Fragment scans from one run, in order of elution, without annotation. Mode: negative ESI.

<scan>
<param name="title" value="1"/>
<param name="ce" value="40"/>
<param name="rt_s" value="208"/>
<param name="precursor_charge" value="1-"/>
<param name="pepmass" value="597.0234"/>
<Mz>152.9940 155.9890 207.0233 211.0009 239.9825 277.0075 296.9955 298.0038 302.9971 311.0140 314.9775 320.9783 321.0092 322.9947 328.9936 332.9954 342.9751 343.0208 363.0013 383.0569 385.1574 388.9757 392.9471 392.9730 394.9903 412.9795 473.0062 577.0186</Mz>
<rel_int>33 31 60 44 45 36 61 92 68 50 71 43 75 72 27 30 64 64 43 78 33 36 70 50 100 80 31 31</rel_int>
</scan>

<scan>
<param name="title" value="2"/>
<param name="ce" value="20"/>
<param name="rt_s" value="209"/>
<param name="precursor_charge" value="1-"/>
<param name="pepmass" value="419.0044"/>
<Mz>113.0610 113.0865 127.0411 132.9884 134.9892 135.0289 140.0282 152.9960 175.0002 204.9863 207.0087 209.0003 228.9880 234.9623 252.2425 262.9958 266.9851 275.2678 318.9754 322.2244 354.9821 358.9760 377.3473 378.9752 379.0158 405.4892 411.0036 412.0262</Mz>
<rel_int>100 13 92 69 79 26 13 81 43 49 80 86 53 10 8 40 22 24 89 9 67 41 8 65 19 11 12 13</rel_int>
</scan>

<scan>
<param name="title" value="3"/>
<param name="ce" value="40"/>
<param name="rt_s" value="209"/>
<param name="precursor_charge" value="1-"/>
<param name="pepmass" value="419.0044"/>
<Mz>103.9300 107.0870 108.8678 152.9965 166.9236 168.8769 177.0772 196.9414 200.9972 203.0775 212.8385 214.8857 216.9888 222.9956 224.7425 235.1915 245.9870 262.9919 263.1427 265.0055 274.9833 290.9810 291.0159 305.8192 332.9720 345.8070 399.0878 413.2064</Mz>
<rel_int>14 42 6 89 38 8 69 8 51 7 11 15 26 98 7 30 8 100 9 86 39 92 7 6 99 6 7 43</rel_int>
</scan>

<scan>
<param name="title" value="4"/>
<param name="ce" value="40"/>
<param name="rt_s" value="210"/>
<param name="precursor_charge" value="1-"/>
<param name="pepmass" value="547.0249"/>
<Mz>104.0895 114.0281 148.9090 170.9799 182.9860 202.9887 220.9959 222.9953 231.0075 248.9736 262.9893 264.9849 267.0038 276.9872 283.9850 292.9771 293.0204 314.9827 318.9935 332.9944 334.9950 339.2338 342.9758 358.9719 378.9971 381.1469 382.9959 402.9517</Mz>
<rel_int>12 43 16 14 65 31 44 42 35 30 58 40 36 60 53 52 31 64 13 36 27 31 13 76 43 45 100 20</rel_int>
</scan>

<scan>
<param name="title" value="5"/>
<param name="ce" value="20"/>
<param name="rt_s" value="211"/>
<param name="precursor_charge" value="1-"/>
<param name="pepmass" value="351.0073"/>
<Mz>107.8653 108.8534 132.9916 144.9902 152.9777 163.0482 166.0739 173.1780 178.9941 202.1175 204.9847 214.9937 220.0606 221.9523 255.9418 256.2728 270.9796 282.9796 290.9996 293.1740 302.2244 307.7191 308.8664 330.2875 331.0146 331.1923 336.1453 347.9763</Mz>
<rel_int>14 8 42 81 5 19 9 6 80 15 100 48 5 15 5 7 58 74 79 46 7 7 7 13 11 19 6 7</rel_int>
</scan>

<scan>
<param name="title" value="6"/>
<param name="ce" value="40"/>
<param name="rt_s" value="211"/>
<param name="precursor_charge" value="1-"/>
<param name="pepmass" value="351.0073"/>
<Mz>102.9611 103.9123 111.0441 114.9996 124.0204 126.0497 154.9887 166.9890 177.0160 177.0934 180.0855 182.9334 190.8898 191.8228 196.8341 198.9518 202.9834 206.9254 208.2464 212.8588 213.9456 232.0456 242.0333 256.9133 300.7635 316.6707 321.1581 322.9300</Mz>
<rel_int>9 12 100 69 5 4 78 71 65 8 10 5 9 4 5 13 41 8 6 25 11 8 6 5 6 56 5 17</rel_int>
</scan>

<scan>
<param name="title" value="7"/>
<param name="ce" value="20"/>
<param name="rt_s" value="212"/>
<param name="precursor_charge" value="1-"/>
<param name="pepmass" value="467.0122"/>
<Mz>123.9487 137.0571 143.0767 144.9044 144.9890 150.0377 150.9120 186.8596 187.0387 202.9908 224.8571 278.2878 302.9806 304.9807 318.9812 321.9249 322.9756 334.9735 346.9971 359.2547 365.8470 370.7912 377.8405 384.1527 391.2849 399.8349 406.9704 439.9942</Mz>
<rel_int>35 100 21 62 91 19 6 6 22 16 11 5 60 20 7 9 55 38 34 44 12 6 7 15 7 14 59 11</rel_int>
</scan>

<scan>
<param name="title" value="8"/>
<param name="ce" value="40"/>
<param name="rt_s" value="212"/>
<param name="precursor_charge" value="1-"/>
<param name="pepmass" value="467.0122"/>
<Mz>146.9873 148.1698 181.9820 192.9904 193.0087 194.9795 197.2540 220.8504 222.0890 234.9903 240.9900 252.9898 253.2488 254.9837 264.9878 265.7141 266.9803 273.0004 287.0152 306.9944 319.0220 324.8196 358.9942 372.0837 382.7831 401.4388 420.4028 440.9355</Mz>
<rel_int>32 8 10 54 15 73 14 8 8 23 100 39 34 61 72 20 39 70 41 39 37 11 52 26 9 9 9 8</rel_int>
</scan>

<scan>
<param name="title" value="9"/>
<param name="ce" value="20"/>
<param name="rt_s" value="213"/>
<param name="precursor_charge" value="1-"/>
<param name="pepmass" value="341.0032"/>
<Mz>107.1120 141.9892 154.9934 155.9277 171.8218 181.1696 217.0289 227.0162 227.0731 227.1258 233.7328 234.0519 235.1655 239.1035 247.0029 252.7453 256.1281 267.2678 272.8604 272.9941 279.2292 279.2502 299.3181 321.2141 322.3492 323.2577 324.3436 337.6832</Mz>
<rel_int>7 4 40 6 6 5 54 100 9 4 9 5 22 12 23 7 5 33 4 60 41 12 7 4 6 85 4 5</rel_int>
</scan>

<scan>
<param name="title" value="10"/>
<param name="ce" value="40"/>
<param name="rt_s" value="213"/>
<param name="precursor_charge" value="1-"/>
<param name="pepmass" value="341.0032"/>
<Mz>110.9985 119.9274 120.1521 135.0984 138.1017 145.9992 146.0277 149.0471 181.9379 199.0039 212.1290 215.2246 225.1440 226.9316 230.9878 261.8856 270.8506 281.7261 283.7670 288.7368 294.2773 311.1133 320.1433 321.8002 325.1399 328.1490 338.0091 339.3720</Mz>
<rel_int>16 9 12 8 8 64 6 6 8 100 6 11 13 10 38 7 8 12 6 13 10 13 6 6 13 7 12 13</rel_int>
</scan>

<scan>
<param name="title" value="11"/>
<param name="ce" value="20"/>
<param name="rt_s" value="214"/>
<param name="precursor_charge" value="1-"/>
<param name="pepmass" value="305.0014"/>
<Mz>100.9461 109.1292 109.8604 110.9861 121.0423 124.0710 131.1234 147.0043 155.1223 176.1185 179.2148 189.0747 189.1022 198.2512 201.9676 204.2038 208.1826 213.1328 213.9762 223.9924 227.9961 235.1399 240.8341 244.9846 246.7946 278.9552 282.7365 300.9927</Mz>
<rel_int>7 5 5 60 8 5 7 94 5 5 13 36 6 5 6 5 4 6 6 5 7 100 6 35 7 5 5 30</rel_int>
</scan>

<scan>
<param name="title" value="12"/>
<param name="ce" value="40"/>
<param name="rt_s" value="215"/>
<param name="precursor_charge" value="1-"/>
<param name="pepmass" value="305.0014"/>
<Mz>100.8518 115.0773 146.9071 147.8737 160.8070 160.9962 188.1950 200.9527 211.0316 231.9715 232.8089 242.0658 247.2865 248.9294 249.1324 250.0946 254.1678 254.8167 257.8901 264.9861 265.0277 265.8502 268.1111 279.2805 291.0691 296.0669 296.2943 299.8416</Mz>
<rel_int>7 7 11 5 5 67 7 9 9 12 9 5 6 9 5 6 8 5 12 100 10 9 5 5 6 6 6 6</rel_int>
</scan>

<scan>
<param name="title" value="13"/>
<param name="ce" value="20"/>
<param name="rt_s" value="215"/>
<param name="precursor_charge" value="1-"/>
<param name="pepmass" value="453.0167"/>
<Mz>140.0816 189.1166 199.0925 219.0046 224.9983 247.9999 249.0345 257.3047 258.0631 261.0030 268.9832 303.3738 303.9945 306.9942 312.9918 323.2680 324.0419 328.9807 341.0201 363.3908 365.2983 372.9905 388.9987 389.7958 393.3040 409.2523 429.2455 442.3018</Mz>
<rel_int>13 9 35 21 14 100 62 97 19 11 30 9 20 35 57 82 21 52 23 42 23 40 41 11 68 70 10 11</rel_int>
</scan>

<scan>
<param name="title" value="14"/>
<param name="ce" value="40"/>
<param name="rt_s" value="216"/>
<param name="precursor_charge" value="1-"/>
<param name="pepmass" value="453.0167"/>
<Mz>120.9890 134.9891 138.0882 140.0041 180.9877 193.1251 198.9968 211.8909 216.9874 219.0006 220.2463 229.2472 236.9971 240.9820 265.2935 265.9976 278.3168 278.9745 288.9923 289.0736 305.0172 342.0673 352.3090 359.1548 403.4964 415.1868 447.8909 449.5038</Mz>
<rel_int>44 77 9 34 100 6 58 13 75 69 7 5 15 63 6 10 5 80 47 6 8 9 5 9 21 5 5 5</rel_int>
</scan>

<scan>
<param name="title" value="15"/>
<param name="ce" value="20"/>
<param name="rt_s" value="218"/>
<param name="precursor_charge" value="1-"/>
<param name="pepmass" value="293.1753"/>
<Mz>108.8933 110.1339 113.0213 125.0922 134.0095 134.0296 141.9850 149.9441 152.9562 155.1511 159.1812 183.1017 189.1117 203.8345 213.1023 220.1328 220.1496 221.1511 223.8313 232.2310 244.9949 248.7816 253.0881 262.2514 267.0036 272.9896 274.7900 286.1374</Mz>
<rel_int>3 3 2 47 7 3 4 6 5 3 3 81 3 4 3 23 42 100 14 3 14 7 3 4 3 32 3 3</rel_int>
</scan>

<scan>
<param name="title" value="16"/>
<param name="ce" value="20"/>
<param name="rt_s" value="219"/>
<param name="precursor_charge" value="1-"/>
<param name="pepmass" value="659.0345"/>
<Mz>108.9908 112.9835 130.9897 139.0773 163.0010 165.0619 210.9941 241.0473 288.9969 329.0195 334.9876 355.2136 390.9903 395.0219 408.9717 411.0094 426.9816 434.9772 440.9430 454.9680 467.0567 474.9867 480.9955 490.9899 594.9314 598.9518 598.9946 659.0283</Mz>
<rel_int>97 42 43 36 59 100 39 50 53 52 59 51 50 63 43 32 36 47 42 50 51 65 68 31 32 70 38 98</rel_int>
</scan>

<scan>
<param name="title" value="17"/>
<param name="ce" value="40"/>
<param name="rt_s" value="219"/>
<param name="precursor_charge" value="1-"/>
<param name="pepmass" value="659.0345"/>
<Mz>163.0011 165.0398 213.0724 275.0452 297.2412 320.9922 330.9839 331.0137 336.0121 337.0389 339.0007 342.9839 348.9951 352.9755 358.9778 359.0099 375.8649 376.9783 377.9760 386.9956 432.9945 435.0030 439.9973 454.9944 467.9628 608.4057 642.2568 657.0383</Mz>
<rel_int>18 50 54 29 54 58 42 27 40 40 39 29 47 26 28 13 15 68 16 19 36 100 40 39 33 28 18 26</rel_int>
</scan>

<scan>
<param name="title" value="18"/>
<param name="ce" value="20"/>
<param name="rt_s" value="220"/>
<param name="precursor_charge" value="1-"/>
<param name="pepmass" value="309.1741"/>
<Mz>102.8976 105.8536 117.9981 118.9700 131.1313 140.0060 144.1892 152.0794 153.8734 176.1093 189.1023 189.1644 190.0549 196.2459 206.1909 211.8455 214.8723 222.9531 228.7965 246.0034 253.0383 256.1782 257.1975 268.9885 279.8384 288.9881 303.3436 309.1730</Mz>
<rel_int>9 6 63 4 5 69 6 67 8 15 8 11 7 10 7 4 33 9 6 10 5 6 7 30 4 63 6 100</rel_int>
</scan>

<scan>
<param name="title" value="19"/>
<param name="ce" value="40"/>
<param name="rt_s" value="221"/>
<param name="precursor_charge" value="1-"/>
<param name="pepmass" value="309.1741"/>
<Mz>119.0647 132.1286 134.1383 142.1466 153.8734 177.8021 178.2056 189.0832 190.0118 191.1829 196.8829 197.1220 203.1865 212.2303 216.9744 219.8941 241.2983 245.8834 254.7112 255.2831 267.1556 268.7035 268.8460 276.9844 281.2011 295.1160 297.0009 302.9501</Mz>
<rel_int>31 28 41 34 38 26 100 25 59 31 34 28 41 31 28 28 38 50 31 53 44 50 57 41 34 26 31 28</rel_int>
</scan>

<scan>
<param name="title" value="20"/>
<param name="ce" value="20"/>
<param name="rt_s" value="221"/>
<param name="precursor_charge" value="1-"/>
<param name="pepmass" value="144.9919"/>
<Mz>102.0143 111.0040 126.0419 134.9126 140.1228 140.9925</Mz>
<rel_int>23 33 23 100 27 33</rel_int>
</scan>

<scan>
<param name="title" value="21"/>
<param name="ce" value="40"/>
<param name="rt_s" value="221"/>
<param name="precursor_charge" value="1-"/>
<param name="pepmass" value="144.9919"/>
<Mz>102.0564 109.8539 113.1350 130.1459</Mz>
<rel_int>100 50 54 38</rel_int>
</scan>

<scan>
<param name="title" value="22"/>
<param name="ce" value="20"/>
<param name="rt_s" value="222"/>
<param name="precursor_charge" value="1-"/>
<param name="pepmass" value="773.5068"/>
<Mz>168.0344 200.9933 237.2389 239.1271 249.2218 294.2180 309.1689 311.1081 311.1685 312.1736 313.1606 313.2031 315.9869 318.0322 326.9948 337.0262 370.0154 375.0560 416.0114 508.9944 510.0068 559.1166 569.0197 572.0025 579.0204 592.8403 735.4015 773.4966</Mz>
<rel_int>5 7 8 6 9 4 3 5 100 79 9 5 5 5 4 3 4 5 4 4 3 5 5 8 4 9 8 4</rel_int>
</scan>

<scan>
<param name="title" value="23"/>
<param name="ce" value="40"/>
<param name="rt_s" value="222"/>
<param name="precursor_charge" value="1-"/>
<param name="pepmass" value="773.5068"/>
<Mz>125.0016 183.0086 239.0088 285.1036 311.1698 312.1707 313.1756 331.3295 355.0164 366.9588 374.9745 400.0208 400.9984 424.0105 432.9715 433.9862 438.9965 444.9900 468.9647 480.0139 527.1308 550.0020 554.0313 568.8557 590.9897 719.9396</Mz>
<rel_int>6 9 5 5 100 87 6 13 4 4 9 13 10 2 4 7 5 6 8 4 3 6 2 6 4 7</rel_int>
</scan>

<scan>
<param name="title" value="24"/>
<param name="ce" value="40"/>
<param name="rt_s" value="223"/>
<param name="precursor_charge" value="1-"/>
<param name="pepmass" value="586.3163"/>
<Mz>165.0003 188.0031 192.0877 222.9844 238.9938 246.0053 265.1302 285.0032 306.9623 315.0017 337.9744 341.9742 349.2094 352.9781 357.0097 378.7804 388.9782 390.9968 402.9922 404.9744 415.7396 422.9822 442.9387 448.4430 472.7505 477.2818 481.8576 526.0537</Mz>
<rel_int>11 27 18 49 57 100 41 21 36 62 27 39 15 55 70 10 88 46 79 35 23 87 56 11 11 12 14 11</rel_int>
</scan>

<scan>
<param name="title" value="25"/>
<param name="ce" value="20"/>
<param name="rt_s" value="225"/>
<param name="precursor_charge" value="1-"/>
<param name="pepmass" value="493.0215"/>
<Mz>156.9622 208.0960 226.0208 244.2508 249.1049 257.1920 260.0378 295.7918 296.3362 327.0173 352.9827 363.0065 369.0048 369.7810 373.0351 380.8371 380.9895 392.9785 394.1579 403.0354 413.0234 424.4187 432.9849 447.3781 449.3791 453.0295 457.9908 475.5405</Mz>
<rel_int>48 66 52 9 9 7 8 7 8 57 15 19 29 14 9 27 8 14 8 61 59 10 17 79 36 100 8 17</rel_int>
</scan>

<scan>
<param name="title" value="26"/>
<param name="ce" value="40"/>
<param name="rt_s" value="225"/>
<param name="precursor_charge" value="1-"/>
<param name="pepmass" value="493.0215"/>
<Mz>120.1254 162.8370 162.9524 166.9711 192.8160 194.9946 216.9904 228.9902 235.0108 238.9898 245.9871 268.9782 268.9969 282.9879 300.9857 307.0122 332.1858 332.9776 335.8106 350.0029 356.2353 376.1775 413.9551 427.5114 430.8822 434.4474 442.0312 458.9878</Mz>
<rel_int>6 6 4 6 6 5 16 70 50 100 48 79 91 7 35 35 5 46 48 16 6 9 8 5 5 8 7 8</rel_int>
</scan>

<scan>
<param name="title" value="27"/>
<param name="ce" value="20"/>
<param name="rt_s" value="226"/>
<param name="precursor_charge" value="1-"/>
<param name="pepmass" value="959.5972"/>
<Mz>214.0470 240.9871 241.0084 242.9987 257.2247 266.9852 301.2178 311.1629 312.1660 354.8439 364.8678 412.9679 413.2859 470.9830 473.0233 498.2621 499.2671 627.0623 631.0659 634.3312 636.7864 720.0057 795.0510 836.0329 836.0667 879.0466</Mz>
<rel_int>5 4 6 7 7 4 36 3 5 3 6 4 3 5 4 100 12 6 3 4 4 5 2 2 2 2</rel_int>
</scan>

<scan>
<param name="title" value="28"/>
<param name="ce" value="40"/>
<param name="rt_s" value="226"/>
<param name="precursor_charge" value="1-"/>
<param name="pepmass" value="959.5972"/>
<Mz>140.0121 140.9956 151.0007 159.0284 159.0647 196.0383 203.1804 214.0464 257.2262 258.2268 263.0150 265.2005 276.0015 283.2042 301.2162 302.2203 322.9950 374.0045 393.9986 498.2588 501.9988 505.0346 529.0120 547.0065 595.0444 605.3707 755.9934 800.9973</Mz>
<rel_int>5 8 8 6 8 17 7 6 22 5 8 10 5 8 100 7 5 5 9 49 7 7 7 5 6 7 7 10</rel_int>
</scan>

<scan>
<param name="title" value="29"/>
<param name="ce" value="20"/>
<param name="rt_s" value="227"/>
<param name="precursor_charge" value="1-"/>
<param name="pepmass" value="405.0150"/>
<Mz>119.0267 124.1172 124.1598 139.0746 144.0556 170.0582 203.1066 221.0210 234.0306 253.0659 268.0257 269.2395 269.8559 278.0153 278.9812 281.1840 284.0827 295.7918 303.7132 308.9645 311.7452 314.8714 315.8531 351.7610 352.9227 364.9843 377.3012 387.0394</Mz>
<rel_int>6 16 6 100 6 5 10 12 6 5 18 6 6 6 62 37 7 6 18 6 6 8 7 6 6 26 65 8</rel_int>
</scan>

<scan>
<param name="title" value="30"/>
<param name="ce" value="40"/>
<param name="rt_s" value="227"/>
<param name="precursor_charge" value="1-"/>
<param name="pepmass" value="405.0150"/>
<Mz>114.0838 123.0196 146.0193 150.1655 161.9642 181.1452 186.0596 206.9154 208.1826 209.0614 210.9955 236.9505 240.9858 243.0404 266.9809 276.9908 297.7023 318.2364 342.7107 344.9984 349.8596 350.1388 360.1570 377.1515 388.4703 394.8969 396.0930 400.9863</Mz>
<rel_int>5 19 13 8 6 5 6 7 7 6 47 5 30 7 100 55 7 6 7 5 5 5 8 6 7 17 7 29</rel_int>
</scan>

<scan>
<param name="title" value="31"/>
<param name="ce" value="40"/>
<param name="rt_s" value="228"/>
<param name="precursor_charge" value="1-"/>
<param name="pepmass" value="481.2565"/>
<Mz>124.9877 157.1244 159.0049 174.0030 174.0209 181.1134 198.0114 198.8635 209.9986 210.9961 217.9933 233.2282 244.9629 253.2159 266.9898 271.1826 273.1381 296.0602 325.8167 326.9912 339.1553 375.3309 391.6703 404.7335 408.8141 424.8342 436.2003 465.9099</Mz>
<rel_int>67 18 31 26 11 8 5 6 26 54 28 7 6 100 6 5 4 40 5 4 47 21 5 5 4 6 5 13</rel_int>
</scan>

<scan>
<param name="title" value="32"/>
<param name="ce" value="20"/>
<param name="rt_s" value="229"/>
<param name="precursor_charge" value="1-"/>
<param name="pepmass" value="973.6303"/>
<Mz>224.9799 227.2051 323.9985 326.9976 367.0183 396.9908 432.1035 452.2772 453.2769 505.0045 512.2982 513.3489 607.0291 611.0156 647.9908 694.6588 700.1802 721.9818 757.4627 769.0342 774.0755 792.0227 816.7047 822.5077 830.0136 894.0266 903.5475 936.0286</Mz>
<rel_int>10 7 5 6 13 11 8 99 17 4 100 7 6 5 5 4 8 7 10 7 4 5 9 6 5 6 5 4</rel_int>
</scan>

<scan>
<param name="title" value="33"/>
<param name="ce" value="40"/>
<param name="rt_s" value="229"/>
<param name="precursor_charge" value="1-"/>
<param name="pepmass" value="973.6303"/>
<Mz>227.2019 242.0800 248.9984 288.9941 292.9810 296.9968 316.9831 341.0016 346.9990 348.0646 349.0117 357.0009 375.9726 443.0011 452.2791 453.2726 464.9782 494.9816 504.4995 511.2734 511.3758 512.2772 513.3492 527.9846 551.0062 748.9865 826.2600 954.1073</Mz>
<rel_int>100 8 12 7 11 14 9 12 6 5 6 9 11 11 98 6 8 10 9 7 5 10 4 13 5 6 4 4</rel_int>
</scan>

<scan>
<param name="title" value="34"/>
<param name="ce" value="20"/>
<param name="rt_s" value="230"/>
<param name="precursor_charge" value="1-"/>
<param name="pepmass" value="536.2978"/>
<Mz>240.9908 251.2007 251.2496 252.1987 267.0080 268.1054 273.0063 273.0799 284.1354 303.9826 304.3375 320.9735 321.2394 324.0207 326.0183 337.0266 366.9923 372.9910 387.9228 397.0070 397.0498 426.8718 438.1440 470.4854 476.2821 496.9614 498.0038 519.0011</Mz>
<rel_int>36 67 6 34 22 12 10 6 23 45 7 81 29 36 50 62 35 85 9 100 9 15 27 6 24 38 75 44</rel_int>
</scan>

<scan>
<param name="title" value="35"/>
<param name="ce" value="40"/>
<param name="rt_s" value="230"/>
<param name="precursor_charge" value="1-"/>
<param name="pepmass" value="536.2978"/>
<Mz>101.9735 106.8675 112.8541 149.0344 162.1456 164.0638 178.9912 183.1780 197.0045 208.9810 215.1556 236.2270 260.2902 297.9903 298.9995 322.9934 325.0828 326.0301 338.0767 372.9898 397.1039 424.4044 437.3946 440.4958 455.1900 479.9249 485.2138 515.5804</Mz>
<rel_int>12 9 10 9 18 12 100 22 84 10 99 10 15 16 12 60 11 13 79 81 12 25 12 10 13 10 15 13</rel_int>
</scan>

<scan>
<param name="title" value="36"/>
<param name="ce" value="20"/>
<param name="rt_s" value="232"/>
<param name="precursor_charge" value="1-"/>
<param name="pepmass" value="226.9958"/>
<Mz>100.0956 107.9051 110.0850 116.9647 122.8616 123.9662 131.9847 135.1469 137.8194 144.8956 145.1761 149.9185 151.9388 161.9376 164.9244 165.8812 173.1460 177.8762 180.0156 185.8273 192.1022 201.1696 212.8373 214.9945</Mz>
<rel_int>28 24 45 24 65 100 44 36 36 36 28 52 24 28 44 56 20 44 56 36 44 36 32 28</rel_int>
</scan>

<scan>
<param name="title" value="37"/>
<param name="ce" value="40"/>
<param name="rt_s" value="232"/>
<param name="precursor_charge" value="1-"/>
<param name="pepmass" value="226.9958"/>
<Mz>102.0424 111.9253 117.0399 128.8304 135.8334 135.9037 139.9459 140.1722 145.9712 146.8144 147.8314 158.0065 163.8545 163.9881 175.0359 177.9643 180.0203 180.9544 184.9421 185.7846 199.8945 200.7802 201.7963 206.1759 207.1255 208.0254 214.9486 220.1844</Mz>
<rel_int>17 23 26 16 14 20 48 20 17 17 34 28 17 17 43 20 100 25 17 20 17 20 42 23 57 14 17 49</rel_int>
</scan>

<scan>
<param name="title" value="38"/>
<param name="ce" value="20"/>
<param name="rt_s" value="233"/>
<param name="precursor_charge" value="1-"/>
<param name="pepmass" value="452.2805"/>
<Mz>105.0076 108.9920 130.9083 178.1035 190.9923 192.9221 220.8607 225.1909 235.7357 256.7183 262.9902 280.1003 326.9032 330.9260 337.4149 338.8534 339.3271 341.8230 346.2015 355.1534 362.3840 366.9717 372.9908 391.3144 413.8826 420.0537 424.0750 448.3252</Mz>
<rel_int>7 38 8 8 42 6 7 18 8 6 100 7 7 7 10 7 6 6 6 5 9 22 33 35 7 11 6 7</rel_int>
</scan>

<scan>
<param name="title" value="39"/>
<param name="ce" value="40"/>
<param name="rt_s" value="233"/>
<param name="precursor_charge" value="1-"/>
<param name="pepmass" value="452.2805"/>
<Mz>105.0922 105.8492 120.8696 149.0004 182.9275 184.1580 194.0346 204.9956 207.9670 210.9944 234.0625 243.1109 249.8738 252.8226 252.9884 278.3401 291.8229 296.7733 298.9875 313.7742 323.0074 336.9744 343.9927 403.0800 416.5007 420.8236 422.9373 438.0783</Mz>
<rel_int>6 7 6 6 72 6 43 100 6 65 7 8 7 7 26 8 6 35 18 6 28 6 26 6 7 7 7 8</rel_int>
</scan>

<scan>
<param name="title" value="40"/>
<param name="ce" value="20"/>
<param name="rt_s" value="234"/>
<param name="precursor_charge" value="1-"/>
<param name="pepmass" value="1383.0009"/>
<Mz>362.7282 413.7575 459.2255 460.2259 461.3243 474.1273 498.9942 504.9468 506.3395 511.0265 801.9952 864.0503 904.1144 921.6392 1098.1132 1169.0370 1169.1075 1173.8678 1217.0303 1218.9994 1255.6261 1306.5804 1318.0636 1323.0455 1362.9739 1363.1571 1365.1061 1373.5914</Mz>
<rel_int>24 28 59 50 31 18 49 25 57 49 22 65 21 62 45 100 15 35 28 49 23 21 16 19 23 38 13 45</rel_int>
</scan>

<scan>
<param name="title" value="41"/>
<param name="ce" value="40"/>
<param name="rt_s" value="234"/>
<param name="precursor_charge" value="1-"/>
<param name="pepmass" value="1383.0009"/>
<Mz>204.9913 252.0964 257.1052 347.9957 354.8218 440.9730 447.9919 460.3246 547.8569 557.0380 569.9951 633.0846 734.9896 740.9790 825.0024 853.0932 860.4983 921.0458 967.0323 995.0323 1094.9822 1143.1141 1160.9567 1201.0994 1259.0414 1279.0461 1302.1355 1326.0970</Mz>
<rel_int>90 27 30 22 29 100 37 78 37 59 35 72 34 33 66 85 24 23 48 26 53 28 76 22 49 30 22 87</rel_int>
</scan>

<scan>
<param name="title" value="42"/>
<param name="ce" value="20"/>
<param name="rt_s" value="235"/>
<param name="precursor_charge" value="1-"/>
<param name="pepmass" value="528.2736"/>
<Mz>110.0063 124.9784 138.9605 205.9463 209.0043 214.8426 259.2384 282.2398 283.0274 285.0160 290.0616 301.2103 302.7989 303.1620 303.2351 320.9843 325.7037 328.2245 333.0122 334.0260 369.8144 380.3846 380.9488 384.9673 395.6572 422.9888 464.4864 521.9947</Mz>
<rel_int>23 31 9 17 18 5 56 5 4 29 22 30 5 5 100 44 5 40 31 4 6 8 8 20 4 27 5 5</rel_int>
</scan>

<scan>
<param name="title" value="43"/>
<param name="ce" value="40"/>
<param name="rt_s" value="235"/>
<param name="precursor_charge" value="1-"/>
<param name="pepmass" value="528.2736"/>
<Mz>128.0017 132.9779 152.9880 154.1582 159.8121 189.1637 198.9077 208.9914 209.0212 213.1610 223.9090 300.9929 303.2295 304.9930 315.9890 339.9741 345.6751 348.9759 388.8062 409.3419 412.1956 413.9340 447.9651 448.9572 467.9851 510.8783 514.3575 524.4456</Mz>
<rel_int>75 14 31 11 10 30 5 45 5 8 17 32 100 6 4 25 11 30 12 7 4 23 60 24 5 5 7 7</rel_int>
</scan>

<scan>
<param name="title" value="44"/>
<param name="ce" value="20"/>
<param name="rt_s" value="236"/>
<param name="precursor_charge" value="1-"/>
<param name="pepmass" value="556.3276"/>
<Mz>158.9910 182.8764 202.7952 204.0000 226.0108 230.1487 242.1374 265.0402 270.0394 285.0094 297.0728 316.0071 316.9923 328.2422 334.2230 349.1576 368.9861 369.9212 373.8302 393.0150 404.8034 413.1396 414.7956 469.9933 497.6065 516.0577 517.0092 530.1523</Mz>
<rel_int>48 8 9 34 7 18 19 9 54 60 8 100 50 34 12 12 43 34 24 61 14 65 10 12 8 24 15 18</rel_int>
</scan>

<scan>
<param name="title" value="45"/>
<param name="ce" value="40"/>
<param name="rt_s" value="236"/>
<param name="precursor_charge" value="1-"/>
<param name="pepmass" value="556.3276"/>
<Mz>103.9524 107.8765 137.0600 163.9972 164.9913 212.0046 282.3391 288.1644 290.9896 291.0456 291.0692 291.2730 328.9811 332.9722 333.0989 334.1785 389.9620 398.3377 400.8470 409.8833 409.9047 419.9967 427.7342 454.8489 461.3009 488.1591 533.9133 534.9100</Mz>
<rel_int>31 12 42 33 11 63 6 5 100 5 6 5 72 29 8 6 58 7 10 12 7 21 5 5 20 7 8 6</rel_int>
</scan>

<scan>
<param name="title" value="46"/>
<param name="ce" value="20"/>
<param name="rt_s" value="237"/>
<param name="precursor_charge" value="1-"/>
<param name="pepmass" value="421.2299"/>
<Mz>116.0824 120.1254 129.1325 147.8741 155.9070 170.9789 227.1324 241.7305 244.2887 249.8463 259.9073 264.9780 278.7346 281.9887 285.7259 286.3374 305.0024 313.6880 316.9745 324.2997 331.9935 332.3189 335.3171 335.8394 340.9771 341.0649 355.0617 413.9905</Mz>
<rel_int>11 8 6 34 6 25 90 13 8 10 28 46 7 13 6 5 41 6 100 6 35 5 6 6 79 6 6 12</rel_int>
</scan>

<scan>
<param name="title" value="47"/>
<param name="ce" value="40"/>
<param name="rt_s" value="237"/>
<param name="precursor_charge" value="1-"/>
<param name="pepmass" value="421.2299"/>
<Mz>127.9342 135.9037 141.1040 148.1698 152.9562 154.9879 160.0320 188.9992 194.1320 225.9222 229.8108 233.0052 235.7357 240.9900 256.9523 257.8671 300.3597 305.1143 307.8898 314.7298 321.2213 352.7725 361.6828 367.7114 380.0917 390.0205 399.2685 418.2954</Mz>
<rel_int>5 7 7 6 12 55 5 34 33 55 5 7 5 100 9 8 7 5 6 7 58 5 6 5 8 5 21 19</rel_int>
</scan>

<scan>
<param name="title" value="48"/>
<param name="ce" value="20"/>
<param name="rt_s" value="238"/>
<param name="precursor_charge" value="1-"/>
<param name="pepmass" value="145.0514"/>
<Mz>103.9387 105.8578 117.9331 120.1104 121.8847 127.1182 127.9696 130.8448 137.0043 139.0712</Mz>
<rel_int>20 23 29 32 20 14 17 43 100 17</rel_int>
</scan>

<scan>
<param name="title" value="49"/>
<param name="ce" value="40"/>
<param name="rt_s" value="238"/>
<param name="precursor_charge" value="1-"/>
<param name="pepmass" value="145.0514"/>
<Mz>114.9170 117.9217 120.9826 121.8309 124.9941 128.9311 137.0857</Mz>
<rel_int>72 17 21 31 38 100 41</rel_int>
</scan>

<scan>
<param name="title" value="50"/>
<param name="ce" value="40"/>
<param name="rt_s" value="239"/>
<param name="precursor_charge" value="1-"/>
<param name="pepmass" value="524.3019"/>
<Mz>140.0078 180.1928 183.8377 199.0562 231.8690 236.2912 248.2998 250.7550 280.8747 320.9771 327.9617 371.0591 380.2502 394.9874 395.0293 436.3554 522.5985</Mz>
<rel_int>34 4 72 100 4 7 13 5 7 56 80 7 13 95 13 10 18</rel_int>
</scan>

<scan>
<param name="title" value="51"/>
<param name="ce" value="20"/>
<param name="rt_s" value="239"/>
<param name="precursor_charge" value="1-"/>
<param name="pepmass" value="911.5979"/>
<Mz>162.9872 208.9863 253.2150 254.2175 261.1371 272.9869 287.0076 297.0209 298.9899 320.9793 345.9919 386.0350 400.4456 449.3346 450.2125 450.2624 451.2647 459.2196 482.9841 571.7781 625.0168 789.4201 803.0208 843.0174 871.1074 890.8770</Mz>
<rel_int>5 6 37 2 3 4 4 4 6 5 3 2 7 2 5 100 9 2 3 4 4 8 2 2 7 3</rel_int>
</scan>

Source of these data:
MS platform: Agilent 6560 Ion Mobility
Run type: pooled QC
Method: negative mode, DDA, reversed phase lipidomics
Sample: material: Kidney; chromatography: Reversed phase; Thermo Hypersil GOLD aQ (100 x 2.1mm,1.9um)
Data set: Hypertonic stress promotes intracellular lipid accumulation via glutamine anaplerosis
Repository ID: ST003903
